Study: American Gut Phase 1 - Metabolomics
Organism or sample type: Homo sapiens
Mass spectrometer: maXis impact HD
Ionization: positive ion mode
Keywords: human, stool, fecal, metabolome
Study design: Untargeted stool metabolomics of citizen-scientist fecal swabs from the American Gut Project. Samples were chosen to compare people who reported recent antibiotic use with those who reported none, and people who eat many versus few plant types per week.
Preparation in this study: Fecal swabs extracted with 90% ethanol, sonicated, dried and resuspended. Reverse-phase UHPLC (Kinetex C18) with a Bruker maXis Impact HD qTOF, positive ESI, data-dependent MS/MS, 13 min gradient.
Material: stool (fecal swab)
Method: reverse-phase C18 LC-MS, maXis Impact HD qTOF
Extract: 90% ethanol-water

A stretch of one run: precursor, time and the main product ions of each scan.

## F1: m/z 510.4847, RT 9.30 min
strong (>30%): 236.2379 264.2697 492.4754
medium (5-30%): 252.2687 254.2464 265.2779 282.2815 475.4726 493.4777 494.4927

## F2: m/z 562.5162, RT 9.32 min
strong (>30%): 282.2805 310.3088 559.3803
medium (5-30%): 124.0876 299.3048 311.3116 327.3321 544.4975 560.3856 562.5137

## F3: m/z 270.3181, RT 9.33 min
strong (>30%): 270.3180
medium (5-30%): 85.0986 170.1189 231.0858
weak (<5%): 111.0749 124.0856 225.1906

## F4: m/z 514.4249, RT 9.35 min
strong (>30%): 98.9830 512.5084 514.4283
medium (5-30%): 236.2359 255.2519 264.2675 283.2630 435.3588 493.4821 494.4967

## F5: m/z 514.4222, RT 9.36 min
strong (>30%): 514.4241
medium (5-30%): 96.0938 98.9851 130.0868 146.0998 176.9623 201.1622 267.1698 443.3671 512.4404

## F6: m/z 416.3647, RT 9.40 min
strong (>30%): 151.0750 416.3636
medium (5-30%): 76.0394 135.0788 150.0672 152.0808 191.1063 341.2767 371.2398 414.2908

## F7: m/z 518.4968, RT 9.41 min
strong (>30%): 84.0451 98.9849 515.3591 516.3566
medium (5-30%): 190.8997 237.1171 435.3590 475.3925 479.3239 516.3066

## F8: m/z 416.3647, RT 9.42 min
strong (>30%): 151.0751 416.3634
medium (5-30%): 150.0680 152.0795 177.0937 191.1089
weak (<5%): 123.0798 135.0799 164.0832 176.0843

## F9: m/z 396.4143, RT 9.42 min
strong (>30%): 396.4173
medium (5-30%): 128.1074 144.1394 172.1709 200.1992 223.0964 270.1910 272.1234 282.2325 321.2542

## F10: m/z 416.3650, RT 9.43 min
strong (>30%): 151.0752 416.3642
medium (5-30%): 150.0670 191.1060
weak (<5%): 123.0812 135.0799 152.0816 177.0922 192.1137 205.1227

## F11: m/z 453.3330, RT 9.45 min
strong (>30%): 187.0363 453.3322
medium (5-30%): 83.0866 98.9843 217.1582 242.0797 283.1610 415.8140 450.3884 451.3830

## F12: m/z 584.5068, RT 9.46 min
strong (>30%): 582.3698 584.5059
medium (5-30%): 85.1038 134.0921 264.2726 268.3047 302.2440 558.0094 582.5947 582.8727

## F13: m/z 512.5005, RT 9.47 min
strong (>30%): 98.9848 164.1563 233.0446 252.2751 270.2834 283.1835 284.2934 317.1640 494.4952 512.5046

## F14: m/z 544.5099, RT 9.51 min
strong (>30%): 264.2679 265.2726 544.5145
medium (5-30%): 87.0414 130.0648 266.2703 282.2814 360.3172 526.4967 542.2610

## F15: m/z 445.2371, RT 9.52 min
strong (>30%): 199.0785 399.2336 400.2442 443.2971 443.3242
medium (5-30%): 107.9682 135.0818 299.1537 356.2194 389.2544

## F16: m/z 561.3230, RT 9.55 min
strong (>30%): 124.0862 264.2678 559.3779 561.3210
medium (5-30%): 265.2787 282.2793 310.3111 544.5079 545.5088 559.5233

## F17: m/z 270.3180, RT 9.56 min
strong (>30%): 270.3190
medium (5-30%): 85.1010 86.1055 253.1381
weak (<5%): 210.1787 221.0369 254.2421

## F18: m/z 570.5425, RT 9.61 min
strong (>30%): 284.2913 552.5396 553.5322 570.5472
medium (5-30%): 173.1555 254.2801 316.3185 534.5284 554.5482 568.5482

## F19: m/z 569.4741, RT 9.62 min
strong (>30%): 569.4764
medium (5-30%): 128.1111 149.1343 157.1245 280.2994 283.2822 534.5104 552.5489 567.3757 567.5657

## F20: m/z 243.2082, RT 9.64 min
strong (>30%): 79.0533 149.1317 185.0818 201.1576 215.0732 243.2108

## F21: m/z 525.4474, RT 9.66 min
strong (>30%): 525.4504
medium (5-30%): 117.0553 175.1323 250.2614 302.3137 466.4058 475.5509 508.5127 513.4461 523.3774

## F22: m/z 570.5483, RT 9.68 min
strong (>30%): 284.2933 552.5323 553.5399 570.5435
medium (5-30%): 87.0448 254.2861 266.2882 268.2648 311.2974 535.5079

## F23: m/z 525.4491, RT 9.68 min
strong (>30%): 190.9012 208.9233 425.3474 486.3618 522.6003 523.5965
medium (5-30%): 84.0431 284.2892 298.3132 490.4979

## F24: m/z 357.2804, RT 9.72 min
strong (>30%): 357.2762
medium (5-30%): 131.0910 132.0917 135.1195 161.1328 195.1401 201.1629 207.1472 215.1755 261.1878

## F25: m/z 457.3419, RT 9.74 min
strong (>30%): 457.3385
medium (5-30%): 121.0176 184.8898 226.0836 289.1576 338.9808 400.2508 437.3598 454.4724 455.2739

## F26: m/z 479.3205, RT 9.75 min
strong (>30%): 98.9843 479.3240
medium (5-30%): 142.9512 161.0751 311.1313 314.1418 435.3596
weak (<5%): 116.9897 231.1372 477.2593

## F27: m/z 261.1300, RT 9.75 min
strong (>30%): 261.1309
medium (5-30%): 190.8750 217.0418
weak (<5%): 131.0500

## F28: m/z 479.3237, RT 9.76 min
strong (>30%): 98.9840 479.3231
medium (5-30%): 87.0462 212.1647 432.3647 435.3654 477.4036
weak (<5%): 171.0822 226.0681 267.1723

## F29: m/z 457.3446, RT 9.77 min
strong (>30%): 457.3437
weak (<5%): 117.9567 161.0959 217.1080 279.1896 290.0665 290.1564 391.3074 438.9836 454.3475

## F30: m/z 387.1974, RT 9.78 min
strong (>30%): 387.1987
medium (5-30%): 80.9507 83.0842 152.0010 177.0887 274.1241 341.1947 364.9517 385.2560 385.2901

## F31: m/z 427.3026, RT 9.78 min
strong (>30%): 427.3034
medium (5-30%): 95.0855 190.9013 409.3218 425.0090
weak (<5%): 90.9730 355.2496 365.1871 387.0100 425.2976

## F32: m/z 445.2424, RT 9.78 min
strong (>30%): 445.2406
medium (5-30%): 107.9696 140.0367 165.0905 282.8353 341.1799 399.2372 400.2289 443.2839 443.3392

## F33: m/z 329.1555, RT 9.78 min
strong (>30%): 329.1584
medium (5-30%): 149.1363 162.9951 283.1458
weak (<5%): 87.0428 326.7284 327.3841

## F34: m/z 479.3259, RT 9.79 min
strong (>30%): 98.9842 479.3230
medium (5-30%): 124.9368 204.1338 267.1683 311.1292 431.3503 435.3604
weak (<5%): 100.9848 403.2088

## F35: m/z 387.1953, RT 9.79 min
strong (>30%): 385.2542 387.1968
medium (5-30%): 283.1534 341.1966 385.2934
weak (<5%): 268.2632 342.1972 342.2188 343.1953 384.2811

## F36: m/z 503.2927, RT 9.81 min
strong (>30%): 400.2408 457.2782 501.3268 501.3761
medium (5-30%): 88.0575 147.1180 399.2363 437.1860 455.1547 458.2785

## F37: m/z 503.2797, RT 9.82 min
strong (>30%): 503.2822
medium (5-30%): 457.2750 501.3582
weak (<5%): 200.2018 227.1270 356.2856 373.2206 415.2312 425.1521 479.3799

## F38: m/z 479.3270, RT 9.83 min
strong (>30%): 479.3232
medium (5-30%): 98.9843 116.9928 267.1686 435.3586
weak (<5%): 98.9612 124.9420 133.0838 311.1381 436.3783

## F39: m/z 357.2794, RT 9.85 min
strong (>30%): 357.2771
medium (5-30%): 81.0719 190.8997 215.1809 221.1489 229.1924 261.1859 275.2036 355.2411 355.2735

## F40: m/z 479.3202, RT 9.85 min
strong (>30%): 98.9834 479.3228
medium (5-30%): 116.9914 124.9365 267.1721 311.1361 435.3548
weak (<5%): 436.3690 465.3835 477.4117

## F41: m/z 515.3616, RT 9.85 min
strong (>30%): 515.3580
medium (5-30%): 84.0392 137.0562 283.2708 438.0384 496.8728 512.5064 513.3459 513.4341 513.5172

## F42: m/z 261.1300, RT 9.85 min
strong (>30%): 261.1319
medium (5-30%): 161.1005 206.1050 229.1501

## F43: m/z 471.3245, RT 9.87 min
strong (>30%): 471.3315
medium (5-30%): 80.0611 213.2261 419.3232
weak (<5%): 349.2001 411.3117 423.2541 426.3487 457.4437 468.4878

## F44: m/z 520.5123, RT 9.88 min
strong (>30%): 264.2705 479.3235
medium (5-30%): 84.0437 110.0971 252.2892 253.2760 265.2731 502.4932 517.3279 520.5048

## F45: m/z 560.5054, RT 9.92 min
strong (>30%): 264.2668 546.5212 560.4996
medium (5-30%): 252.2690 265.2718 282.2830 319.1552 515.3207 528.5148 557.4432

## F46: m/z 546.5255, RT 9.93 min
strong (>30%): 264.2690 546.5291
medium (5-30%): 252.2702 265.2755 282.2769 283.2793 479.3172 480.3272 528.4980 544.6333

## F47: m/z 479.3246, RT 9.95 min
strong (>30%): 479.3251
medium (5-30%): 98.9844 116.9931 124.9370
weak (<5%): 240.8002 311.1365 312.1447 332.2818 428.3549 436.3641

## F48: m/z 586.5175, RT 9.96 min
strong (>30%): 586.5159
medium (5-30%): 583.3620
weak (<5%): 157.1223 268.2756 285.2863 469.0201 566.5493 567.5383 583.3970 584.3635

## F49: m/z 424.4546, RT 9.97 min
strong (>30%): 424.4518
medium (5-30%): 111.0827 151.1194 200.2043 321.2502
weak (<5%): 87.0462 89.0605 90.9782 287.2933 422.2210

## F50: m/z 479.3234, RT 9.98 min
strong (>30%): 98.9841 479.3248
medium (5-30%): 124.9383 311.1359 435.3498
weak (<5%): 135.1201 191.0400 312.1427 361.1674 477.3311

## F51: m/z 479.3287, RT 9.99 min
strong (>30%): 479.3241
medium (5-30%): 98.9839 268.1744 312.1397
weak (<5%): 87.0441 124.9399 196.8557 311.1300 432.3495 477.3403

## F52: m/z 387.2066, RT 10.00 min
strong (>30%): 341.1983 385.2568
medium (5-30%): 82.9446 95.0824 133.0856 320.1740 324.3193 325.3204 342.1963 385.3079

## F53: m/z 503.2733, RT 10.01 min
strong (>30%): 98.9863 175.0582 255.1575 431.3558 458.3094 461.9636 484.2694 501.3397 501.3737 501.4770

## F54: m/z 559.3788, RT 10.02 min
strong (>30%): 559.3760
medium (5-30%): 124.0876 222.9765 252.2694 262.1747 264.2639 267.1648 515.3157 556.3820 557.3868

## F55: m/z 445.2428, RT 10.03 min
strong (>30%): 445.2386
medium (5-30%): 107.9665 237.0004 311.2902 341.1912 399.2346 443.2569 443.3059 443.3352
weak (<5%): 443.3869

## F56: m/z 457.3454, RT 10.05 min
strong (>30%): 457.3416
medium (5-30%): 202.1545 210.1169 375.1426 386.9923 415.2171 427.2225 454.3516 455.1472 455.3427

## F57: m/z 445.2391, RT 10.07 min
strong (>30%): 445.2425
medium (5-30%): 388.9368 443.1572 443.3045 443.3312
weak (<5%): 204.0052 343.2324 343.8160 404.9784 429.0907

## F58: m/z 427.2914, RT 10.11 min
strong (>30%): 174.0729 190.9009 229.1613 282.7729 381.2582 397.0460 408.9951 424.4492 425.1953 425.2978

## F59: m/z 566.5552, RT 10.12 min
strong (>30%): 282.2823 548.5400 566.5551
medium (5-30%): 266.2858 281.2920 284.2953 285.3008 310.3143 479.3270 549.5510

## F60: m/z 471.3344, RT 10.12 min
strong (>30%): 471.3279
medium (5-30%): 230.2511 231.2476 301.1658 437.3498 468.2222 468.4235 468.4742
weak (<5%): 227.1313 469.2508

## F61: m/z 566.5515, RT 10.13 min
strong (>30%): 282.2785 284.3025 548.5381 566.5477
medium (5-30%): 266.2850 283.2867 285.3017 310.3064 549.5447 564.3846

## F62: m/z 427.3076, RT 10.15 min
strong (>30%): 427.3023
medium (5-30%): 136.1151 194.1130 199.1569 273.2372 420.0340 424.9992 425.1776
weak (<5%): 90.9755 289.1340

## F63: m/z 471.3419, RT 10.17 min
strong (>30%): 90.0643 140.8994 159.1235 230.2497 293.1734 340.8775 451.7917 468.3909 468.5470 469.4326

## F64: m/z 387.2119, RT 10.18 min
strong (>30%): 385.2558 385.2902
medium (5-30%): 110.0688 177.1178 191.1761 222.9747 261.0858 341.1947 342.1944 385.3801

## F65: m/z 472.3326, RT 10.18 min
strong (>30%): 472.3281
medium (5-30%): 163.1514 175.0391 259.9146 263.0651 305.1788 386.9705 425.2974 430.2306 435.3558

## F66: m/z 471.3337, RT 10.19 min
strong (>30%): 471.3293
medium (5-30%): 226.9603 261.9661 469.3421
weak (<5%): 133.1013 185.9178 216.9156 254.8840 304.9779 308.1965

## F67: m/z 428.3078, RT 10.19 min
strong (>30%): 428.3091
medium (5-30%): 90.9782 147.1225 201.1236 221.2316 245.8227 260.9316 261.1819 273.1788 413.3202

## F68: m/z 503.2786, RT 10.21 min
strong (>30%): 503.2823
medium (5-30%): 165.0179 436.9751 455.1801 458.2798 465.2840 479.8329 500.4629 500.4902 501.3404

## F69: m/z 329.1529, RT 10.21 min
strong (>30%): 329.1571
medium (5-30%): 85.0941 90.9773 210.1090 268.2634 283.1537 284.1575 327.2252 327.3807
weak (<5%): 227.9756

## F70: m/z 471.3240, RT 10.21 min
strong (>30%): 471.3284
medium (5-30%): 151.1070 211.0950 325.2273 452.3749 469.3564
weak (<5%): 265.0572 307.1192 468.2563 468.3335

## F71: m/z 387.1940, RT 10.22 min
strong (>30%): 385.2561 387.1996
medium (5-30%): 341.1891
weak (<5%): 150.0605 211.0939 283.1589 295.1846 317.0227 324.3253 360.0216

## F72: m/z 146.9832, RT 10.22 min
strong (>30%): 123.9648
medium (5-30%): 122.9676 133.9589 146.9801

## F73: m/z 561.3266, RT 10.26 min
strong (>30%): 559.3823 561.3252
medium (5-30%): 98.9868 263.2558 264.2775 457.2852 480.3368 515.3225 559.4643 559.5185

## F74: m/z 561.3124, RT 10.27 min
strong (>30%): 559.3837
medium (5-30%): 124.0872 301.2137 310.3081 327.3425 348.8047 411.2620 515.3221 558.3927 559.5208

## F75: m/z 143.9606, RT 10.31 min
strong (>30%): 121.9665
medium (5-30%): 131.9599

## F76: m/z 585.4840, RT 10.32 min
strong (>30%): 585.4803
medium (5-30%): 185.1153 283.2641 414.9735 539.2897 582.2693 582.3672 582.8256 582.8743 583.3865

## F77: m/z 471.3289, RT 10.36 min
strong (>30%): 471.3282
medium (5-30%): 155.0660 251.0823 275.1132 353.1628 403.0002 423.1626 468.3310 468.4259 469.2014

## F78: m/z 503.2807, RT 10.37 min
strong (>30%): 503.2841
medium (5-30%): 457.2749 501.3366 501.3757
weak (<5%): 260.0532 412.2725 427.2568 437.1421 458.2786 484.0916

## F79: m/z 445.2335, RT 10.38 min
strong (>30%): 445.2395
medium (5-30%): 341.1858 342.1902 369.2333 371.2275 399.2409 400.2336 443.3054
weak (<5%): 299.1413 440.9141

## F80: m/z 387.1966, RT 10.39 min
strong (>30%): 387.2000
medium (5-30%): 89.0585 324.3229 325.1341 341.1935 385.2647 385.3828
weak (<5%): 115.9675 304.9669 329.1558

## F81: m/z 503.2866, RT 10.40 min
strong (>30%): 503.2829
medium (5-30%): 457.2832 489.5180 501.3280 501.3718
weak (<5%): 295.2027 336.1881 399.2415 458.2730 501.1844

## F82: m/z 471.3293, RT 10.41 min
strong (>30%): 471.3308
medium (5-30%): 468.3986
weak (<5%): 147.1182 203.1029 353.1534 398.3903 425.2932 468.3447 468.8091 469.3636

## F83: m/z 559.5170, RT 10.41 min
strong (>30%): 559.5219
medium (5-30%): 87.0424 149.1301 265.0257 381.2504 457.2927 515.3152 556.3634 557.3865
weak (<5%): 556.6541

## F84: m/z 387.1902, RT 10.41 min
strong (>30%): 385.2553
medium (5-30%): 231.0124 273.0650 325.7740 339.3439 385.2194 385.3068

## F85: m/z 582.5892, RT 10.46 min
strong (>30%): 87.0414 282.2780 283.2833 537.5346 538.5369 562.5707 580.5621
medium (5-30%): 562.5261 563.5606 579.8821

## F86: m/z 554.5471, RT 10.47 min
strong (>30%): 87.0428 225.0411 256.2647 284.2944 298.3143 298.3500 316.3227 518.5325 536.5380 537.5535

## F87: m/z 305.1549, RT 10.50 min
strong (>30%): 305.1543
medium (5-30%): 91.0569 303.1473
weak (<5%): 236.9947

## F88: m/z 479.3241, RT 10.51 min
strong (>30%): 479.3235
medium (5-30%): 98.9868 124.9388 153.0703 160.9588 199.1678 283.1726 311.1368 477.2208 477.2692
